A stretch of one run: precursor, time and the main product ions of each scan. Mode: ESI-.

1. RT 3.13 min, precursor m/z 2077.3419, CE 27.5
160.073 ... 3; 184.238 ... 3; 192.662 ... 3; 194.370 ... 3; 224.070 ... 5; 255.233 ... 54; 255.259 ... 7; 256.236 ... 10; 257.400 ... 3; 273.035 ... 4; 281.249 ... 12; 305.250 ... 17; 306.252 ... 9; 323.381 ... 3; 480.310 ... 100; 481.313 ... 28; 506.326 ... 14; 530.330 ... 28; 531.331 ... 12; 680.992 ... 4

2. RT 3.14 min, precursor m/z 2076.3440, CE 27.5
150.207 ... 5; 163.732 ... 5; 172.120 ... 5; 200.799 ... 5; 255.234 ... 55; 262.100 ... 7; 281.250 ... 8; 305.249 ... 19; 477.945 ... 8; 480.310 ... 100; 530.327 ... 26; 543.249 ... 9; 679.416 ... 9; 688.782 ... 8; 1055.582 ... 10; 1195.053 ... 9

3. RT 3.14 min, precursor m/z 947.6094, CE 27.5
91.977 ... 16; 131.125 ... 3; 148.185 ... 3; 196.039 ... 6; 246.003 ... 4; 255.233 ... 100; 288.926 ... 3; 452.280 ... 36; 509.854 ... 4; 921.261 ... 4

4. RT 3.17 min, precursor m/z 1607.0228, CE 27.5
125.834 ... 13; 133.134 ... 13; 227.173 ... 18; 255.234 ... 73; 281.249 ... 85; 282.253 ... 23; 305.250 ... 55; 377.710 ... 22; 397.623 ... 23; 411.116 ... 23; 480.306 ... 100; 481.313 ... 37; 506.325 ... 94; 507.331 ... 25; 530.325 ... 81; 604.848 ... 25; 606.689 ... 26

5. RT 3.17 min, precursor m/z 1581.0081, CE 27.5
126.692 ... 5; 138.073 ... 5; 154.147 ... 5; 223.433 ... 7; 224.071 ... 12; 255.234 ... 76; 305.249 ... 53; 408.112 ... 7; 480.311 ... 100; 530.323 ... 60; 638.327 ... 8; 733.657 ... 7; 761.327 ... 8; 815.220 ... 9; 867.733 ... 7; 891.261 ... 8

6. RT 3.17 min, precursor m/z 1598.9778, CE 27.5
111.434 ... 23; 112.987 ... 100; 172.534 ... 28; 173.675 ... 30; 195.565 ... 30; 255.234 ... 71; 305.824 ... 38; 389.799 ... 40; 406.889 ... 45; 480.311 ... 61; 716.487 ... 43; 768.026 ... 44; 1038.260 ... 48; 1168.810 ... 44

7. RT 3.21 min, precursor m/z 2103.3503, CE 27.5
152.240 ... 16; 154.138 ... 17; 159.437 ... 15; 255.234 ... 76; 281.250 ... 50; 403.936 ... 23; 480.309 ... 100; 481.321 ... 25; 506.327 ... 59; 530.326 ... 44; 765.622 ... 26; 1278.208 ... 33

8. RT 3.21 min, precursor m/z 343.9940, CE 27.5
91.972 ... 46; 91.978 ... 42; 123.068 ... 15; 227.985 ... 28; 245.994 ... 23; 256.016 ... 68; 300.006 ... 100; 325.995 ... 23; 343.997 ... 62

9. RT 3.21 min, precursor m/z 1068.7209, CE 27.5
91.018 ... 5; 91.976 ... 7; 190.169 ... 6; 224.070 ... 18; 255.209 ... 9; 255.233 ... 89; 288.293 ... 92; 426.275 ... 5; 452.292 ... 7; 480.310 ... 100; 513.370 ... 99; 984.058 ... 6

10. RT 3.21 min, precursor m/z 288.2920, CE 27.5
113.022 ... 3; 115.075 ... 3; 120.130 ... 3; 288.293 ... 100

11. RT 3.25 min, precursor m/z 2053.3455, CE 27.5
158.000 ... 56; 170.849 ... 42; 255.232 ... 57; 353.911 ... 69; 401.760 ... 64; 412.080 ... 73; 443.322 ... 72; 868.507 ... 81; 1163.551 ... 100

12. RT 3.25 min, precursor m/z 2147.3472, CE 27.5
281.249 ... 78; 284.310 ... 31; 325.850 ... 30; 341.318 ... 35; 506.325 ... 100; 507.328 ... 43; 1444.393 ... 51; 1729.001 ... 44

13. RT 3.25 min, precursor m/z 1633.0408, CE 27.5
127.089 ... 10; 140.925 ... 12; 155.723 ... 8; 166.560 ... 9; 171.608 ... 11; 187.425 ... 10; 261.089 ... 12; 281.249 ... 81; 305.249 ... 38; 411.652 ... 15; 506.326 ... 100; 530.324 ... 47; 938.890 ... 16; 1077.071 ... 17

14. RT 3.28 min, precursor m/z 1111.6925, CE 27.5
91.974 ... 10; 91.978 ... 6; 202.801 ... 7; 224.070 ... 10; 281.249 ... 84; 305.249 ... 100; 335.350 ... 7; 506.326 ... 85; 530.325 ... 66; 679.666 ... 7; 931.856 ... 8; 961.110 ... 8; 1067.406 ... 8

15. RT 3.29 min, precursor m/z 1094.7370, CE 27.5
91.975 ... 7; 149.047 ... 2; 224.070 ... 19; 242.082 ... 4; 278.256 ... 2; 281.218 ... 5; 281.249 ... 100; 287.285 ... 4; 288.293 ... 93; 329.738 ... 2; 377.825 ... 3; 506.325 ... 95; 512.364 ... 3; 513.293 ... 5; 513.370 ... 96; 513.432 ... 3; 685.383 ... 3

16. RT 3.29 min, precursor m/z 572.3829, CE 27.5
91.972 ... 4; 91.977 ... 6; 129.141 ... 3; 157.009 ... 3; 224.070 ... 11; 287.286 ... 100; 512.363 ... 29

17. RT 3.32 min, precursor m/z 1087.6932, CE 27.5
224.070 ... 9; 242.081 ... 2; 281.249 ... 100; 506.326 ... 97

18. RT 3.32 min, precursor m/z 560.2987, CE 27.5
91.972 ... 10; 91.977 ... 10; 119.146 ... 5; 202.811 ... 5; 253.868 ... 5; 254.043 ... 6; 305.249 ... 100; 379.431 ... 5; 560.301 ... 12

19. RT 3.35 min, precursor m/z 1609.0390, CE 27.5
224.070 ... 7; 281.217 ... 4; 281.249 ... 87; 282.252 ... 16; 506.326 ... 100; 507.329 ... 36; 581.976 ... 2; 961.563 ... 3

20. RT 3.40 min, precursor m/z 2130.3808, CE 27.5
147.565 ... 6; 172.419 ... 7; 265.889 ... 9; 281.250 ... 60; 284.305 ... 8; 356.196 ... 10; 372.049 ... 10; 384.910 ... 11; 390.755 ... 12; 435.196 ... 12; 506.325 ... 100; 507.329 ... 22; 1907.330 ... 13; 2076.733 ... 13

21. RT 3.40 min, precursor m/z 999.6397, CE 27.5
90.992 ... 2; 91.975 ... 21; 196.038 ... 7; 214.050 ... 3; 281.218 ... 6; 281.249 ... 100; 478.294 ... 44

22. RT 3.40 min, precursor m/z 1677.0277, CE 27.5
136.750 ... 51; 147.586 ... 50; 159.898 ... 58; 189.664 ... 55; 199.254 ... 61; 229.754 ... 53; 407.081 ... 64; 470.259 ... 75; 483.526 ... 82; 506.327 ... 92; 669.278 ... 82; 1400.878 ... 100

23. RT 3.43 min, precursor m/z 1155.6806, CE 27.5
91.972 ... 24; 91.978 ... 24; 102.056 ... 13; 112.987 ... 100; 281.248 ... 25; 505.654 ... 12; 506.325 ... 25; 511.125 ... 13

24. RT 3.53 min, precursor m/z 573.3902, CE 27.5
62.944 ... 5; 91.974 ... 18; 102.931 ... 5; 224.071 ... 12; 254.006 ... 6; 288.292 ... 100; 513.368 ... 30

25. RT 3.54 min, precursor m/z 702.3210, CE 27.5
91.976 ... 100; 105.138 ... 24; 538.433 ... 27; 588.845 ... 27

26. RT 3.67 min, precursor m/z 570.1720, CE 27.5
66.909 ... 7; 91.977 ... 13; 111.856 ... 6; 392.142 ... 6; 511.160 ... 100; 525.176 ... 13; 526.184 ... 52; 570.175 ... 22

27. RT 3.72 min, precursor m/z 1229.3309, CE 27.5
85.877 ... 4; 91.972 ... 5; 91.977 ... 8; 111.039 ... 5; 192.116 ... 5; 225.232 ... 6; 512.165 ... 31; 524.133 ... 8; 525.169 ... 5; 527.115 ... 5; 527.190 ... 100; 553.167 ... 6; 607.190 ... 5; 615.171 ... 59; 927.968 ... 5

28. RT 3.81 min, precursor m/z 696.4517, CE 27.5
50.036 ... 3; 57.009 ... 4; 79.908 ... 4; 91.972 ... 8; 91.977 ... 11; 132.075 ... 4; 175.053 ... 4; 293.873 ... 5; 431.490 ... 5; 678.520 ... 6; 696.451 ... 100

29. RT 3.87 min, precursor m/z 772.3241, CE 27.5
91.974 ... 86; 112.987 ... 100; 132.026 ... 34; 146.876 ... 31; 157.932 ... 32; 232.249 ... 32; 284.698 ... 39; 719.721 ... 39

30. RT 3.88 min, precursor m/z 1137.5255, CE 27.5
91.973 ... 100; 91.980 ... 29; 199.826 ... 14; 213.192 ... 13; 283.264 ... 27; 292.323 ... 15; 358.869 ... 15; 461.184 ... 16; 570.179 ... 24; 602.162 ... 80; 648.449 ... 17

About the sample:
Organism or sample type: Mus musculus
Mass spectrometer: Thermo Q Exactive Orbitrap
Study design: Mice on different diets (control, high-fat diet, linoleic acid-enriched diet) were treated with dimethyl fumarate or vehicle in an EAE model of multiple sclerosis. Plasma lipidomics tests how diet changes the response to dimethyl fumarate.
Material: blood plasma
Medium: linoleic acid-enriched diet
Treatment: vehicle
Sample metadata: chromatography: Reversed phase; Thermo Acclaim C30 (150 x 2.1mm,3um); diet: LA
Dataset: Diet modulates the protective effects of dimethyl fumarate mediated by the immunometabolic neutrophil receptor HCA2 - Lipidomics
Accession: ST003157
